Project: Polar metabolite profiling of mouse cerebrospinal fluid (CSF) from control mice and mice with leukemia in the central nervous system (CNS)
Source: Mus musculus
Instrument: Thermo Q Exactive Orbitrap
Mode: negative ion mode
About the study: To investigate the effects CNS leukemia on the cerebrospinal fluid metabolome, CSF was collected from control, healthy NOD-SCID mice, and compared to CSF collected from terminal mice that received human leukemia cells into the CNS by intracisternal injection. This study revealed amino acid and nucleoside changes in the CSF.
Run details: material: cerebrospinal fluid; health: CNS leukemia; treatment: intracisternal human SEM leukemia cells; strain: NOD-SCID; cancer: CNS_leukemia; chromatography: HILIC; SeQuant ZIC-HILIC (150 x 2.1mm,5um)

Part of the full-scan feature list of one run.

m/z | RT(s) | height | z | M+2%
105.014 | 643 | 8.9e5 | - | -
131.015 | 643 | 6.0e5 | - | -
264.073 | 643 | 5.9e5 | - | -
280.978 | 643 | 5.1e5 | - | -
433.044 | 643 | 4.7e5 | - | -
215.020 | 643 | 4.0e5 | - | -
474.949 | 644 | 4.2e5 | - | -
105.016 | 644 | 2.1e6 | - | -
356.020 | 644 | 9.0e5 | 1 | -
105.048 | 644 | 8.6e5 | - | -
218.035 | 644 | 7.3e5 | - | -
556.974 | 646 | 6.4e5 | - | -
274.981 | 646 | 6.0e5 | - | -
129.039 | 648 | 1.0e6 | - | -
90.752 | 648 | 5.6e5 | - | -
362.029 | 648 | 4.6e5 | - | -
437.038 | 648 | 4.4e5 | - | -
322.078 | 648 | 4.4e5 | - | -
373.042 | 648 | 4.0e5 | - | -
247.027 | 649 | 2.5e6 | 1 | -
333.060 | 649 | 5.2e5 | - | -
193.035 | 649 | 4.8e6 | - | -
364.992 | 649 | 3.9e6 | - | -
351.038 | 649 | 3.7e6 | - | -
348.027 | 649 | 3.6e6 | - | -
219.032 | 649 | 3.5e6 | - | -
572.978 | 649 | 3.3e6 | - | -
407.084 | 649 | 2.5e6 | - | -
198.986 | 649 | 2.0e6 | - | -
381.049 | 649 | 2.0e6 | - | -
318.016 | 649 | 1.8e6 | - | -
320.031 | 649 | 1.7e6 | - | -
376.999 | 649 | 1.6e6 | 1 | -
259.985 | 649 | 1.6e6 | - | -
228.997 | 649 | 1.5e6 | - | -
290.020 | 649 | 1.5e6 | - | -
602.988 | 649 | 1.4e6 | - | -
391.033 | 649 | 1.4e6 | - | -
276.073 | 649 | 1.3e6 | - | -
407.009 | 649 | 1.3e6 | - | -
86.025 | 649 | 1.2e6 | - | -
333.028 | 649 | 1.2e6 | - | -
275.013 | 649 | 1.2e6 | - | -
258.062 | 649 | 1.1e6 | - | -
305.033 | 649 | 1.1e6 | - | -
426.938 | 649 | 1.0e6 | - | -
210.041 | 649 | 1.0e6 | - | -
255.015 | 649 | 9.9e5 | - | -
289.029 | 649 | 9.8e5 | - | -
492.942 | 649 | 8.9e5 | - | -
294.083 | 649 | 8.5e5 | - | -
276.988 | 649 | 8.5e5 | - | -
246.030 | 649 | 8.2e5 | - | -
350.043 | 649 | 8.0e5 | - | -
259.046 | 649 | 7.5e5 | - | -
297.883 | 649 | 7.1e5 | - | -
350.976 | 649 | 6.6e5 | - | -
166.054 | 649 | 6.5e5 | - | -
380.052 | 649 | 6.4e5 | - | -
338.074 | 649 | 5.8e5 | - | -
365.054 | 649 | 5.8e5 | - | -
479.049 | 649 | 5.2e5 | - | -
221.031 | 649 | 5.2e5 | - | -
170.046 | 649 | 5.2e5 | - | -
160.938 | 649 | 4.6e5 | - | -
260.992 | 649 | 4.5e5 | - | -
164.035 | 649 | 4.3e5 | - | -
212.057 | 649 | 4.3e5 | - | -
240.052 | 649 | 4.2e5 | - | -
408.060 | 649 | 3.9e5 | - | -
259.023 | 649 | 3.9e5 | - | -
237.025 | 651 | 3.3e6 | 1 | -
187.025 | 651 | 1.7e6 | - | -
363.021 | 651 | 1.6e6 | - | -
362.978 | 651 | 1.2e6 | - | -
78.959 | 651 | 9.2e5 | - | -
345.058 | 651 | 9.1e5 | - | -
105.048 | 651 | 8.4e5 | - | -
522.976 | 651 | 7.6e5 | - | -
139.051 | 651 | 6.3e5 | - | -
334.019 | 651 | 5.4e5 | - | -
476.939 | 651 | 5.2e5 | - | -
286.920 | 651 | 5.2e5 | - | -
378.962 | 651 | 4.9e5 | - | -
110.991 | 651 | 4.7e5 | - | -
362.025 | 651 | 4.1e5 | - | -
108.045 | 651 | 4.0e5 | - | -
421.043 | 652 | 2.0e6 | - | -
273.073 | 652 | 7.1e5 | - | -
414.052 | 652 | 1.5e6 | - | -
177.031 | 652 | 6.0e5 | - | -
454.066 | 652 | 4.7e5 | - | -
147.056 | 652 | 4.2e5 | - | -
572.978 | 654 | 9.9e5 | - | -
507.044 | 654 | 5.4e5 | - | -
236.041 | 654 | 3.9e6 | 1 | -
233.030 | 654 | 9.2e5 | - | -
197.977 | 654 | 8.1e5 | - | -
458.903 | 654 | 7.2e5 | - | -
378.048 | 654 | 7.1e5 | - | -
231.015 | 654 | 5.4e5 | - | -
131.016 | 654 | 5.4e5 | - | -
319.031 | 654 | 5.4e5 | - | -
142.051 | 654 | 4.8e5 | - | -
329.052 | 654 | 4.4e5 | - | -
134.046 | 656 | 3.2e6 | - | -
392.028 | 656 | 2.8e6 | - | -
161.046 | 656 | 1.6e6 | - | -
201.041 | 656 | 6.6e5 | - | -
243.015 | 656 | 6.4e5 | - | -
169.014 | 656 | 5.8e5 | - | -
497.060 | 656 | 5.8e5 | - | -
181.062 | 656 | 4.8e5 | - | -
219.176 | 656 | 4.0e5 | - | -
278.052 | 656 | 4.0e5 | - | -
393.068 | 657 | 1.4e6 | - | -
453.034 | 657 | 1.4e6 | 1 | -
451.054 | 657 | 8.7e5 | - | -
452.050 | 657 | 2.9e6 | 1 | -
321.047 | 657 | 2.1e6 | 1 | -
206.031 | 657 | 2.1e6 | - | -
385.042 | 657 | 1.6e6 | 1 | -
198.004 | 657 | 1.2e6 | - | -
74.025 | 657 | 9.4e5 | - | -
149.009 | 657 | 9.2e5 | - | -
162.041 | 657 | 8.9e5 | - | -
146.010 | 657 | 8.4e5 | - | -
215.033 | 657 | 6.6e5 | - | -
219.051 | 657 | 5.5e5 | - | -
156.030 | 657 | 4.6e5 | - | -
272.041 | 657 | 4.3e5 | - | -
255.233 | 657 | 4.0e5 | - | -
407.028 | 659 | 3.1e6 | 1 | 6
361.090 | 659 | 2.5e6 | 1 | -
277.038 | 659 | 1.2e6 | - | -
249.042 | 659 | 9.5e5 | - | -
146.994 | 659 | 7.8e5 | - | -
95.980 | 659 | 6.2e5 | - | -
504.960 | 659 | 5.5e5 | - | -
244.046 | 659 | 5.4e5 | - | -
128.007 | 659 | 4.7e5 | - | -
193.062 | 659 | 3.9e5 | - | -
426.982 | 660 | 1.7e6 | 1 | -
406.032 | 660 | 1.3e6 | - | -
257.982 | 660 | 6.2e5 | - | -
295.010 | 660 | 4.4e5 | - | -
380.037 | 662 | 1.6e6 | 1 | -
616.996 | 662 | 9.0e5 | - | -
465.089 | 662 | 8.1e5 | - | -
422.792 | 662 | 5.9e5 | - | -
357.047 | 662 | 4.7e5 | - | -
417.068 | 662 | 4.6e5 | - | -
200.986 | 662 | 4.3e5 | - | -
364.053 | 662 | 4.0e5 | - | -
261.025 | 664 | 2.4e6 | 1 | -
135.012 | 664 | 7.0e5 | - | -
422.976 | 664 | 6.5e5 | - | -
362.084 | 664 | 5.9e5 | - | -
308.051 | 664 | 5.7e5 | - | -
423.000 | 665 | 1.3e6 | - | -
423.061 | 665 | 1.2e6 | - | -
438.983 | 665 | 4.6e6 | 1 | -
423.053 | 665 | 3.4e6 | - | -
423.047 | 665 | 2.9e6 | - | -
426.030 | 665 | 2.6e6 | - | -
135.038 | 665 | 2.1e6 | - | -
229.035 | 665 | 1.1e6 | - | -
437.006 | 665 | 1.1e6 | - | -
295.067 | 665 | 1.0e6 | - | -
105.758 | 665 | 7.5e5 | - | -
215.020 | 665 | 7.1e5 | - | -
423.070 | 665 | 6.5e5 | - | -
240.015 | 665 | 4.7e5 | - | -
560.142 | 665 | 4.1e5 | - | -
279.053 | 667 | 2.5e6 | 1 | 60
207.005 | 667 | 2.0e6 | - | -
72.993 | 667 | 1.6e6 | - | -
274.029 | 667 | 1.6e6 | - | -
105.023 | 667 | 9.9e5 | - | -
206.935 | 667 | 7.6e5 | - | -
229.959 | 667 | 7.2e5 | - | -
228.984 | 667 | 7.1e5 | - | -
338.073 | 667 | 5.6e5 | - | -
244.962 | 667 | 5.3e5 | - | -
497.060 | 667 | 5.0e5 | - | -
86.001 | 667 | 4.8e5 | - | -
365.022 | 667 | 4.7e5 | - | -
386.046 | 667 | 4.5e5 | - | -
389.073 | 667 | 4.2e5 | - | -
647.007 | 668 | 3.9e6 | 1 | -
307.048 | 668 | 2.9e6 | - | -
534.970 | 668 | 2.1e6 | 1 | -
527.070 | 668 | 9.0e5 | 1 | -
306.053 | 668 | 5.4e5 | - | -
197.009 | 668 | 2.0e6 | - | -
135.022 | 668 | 1.7e6 | - | -
363.069 | 668 | 1.6e6 | - | -
89.006 | 668 | 1.1e6 | - | -
135.012 | 668 | 1.1e6 | - | -
135.019 | 668 | 1.1e6 | - | -
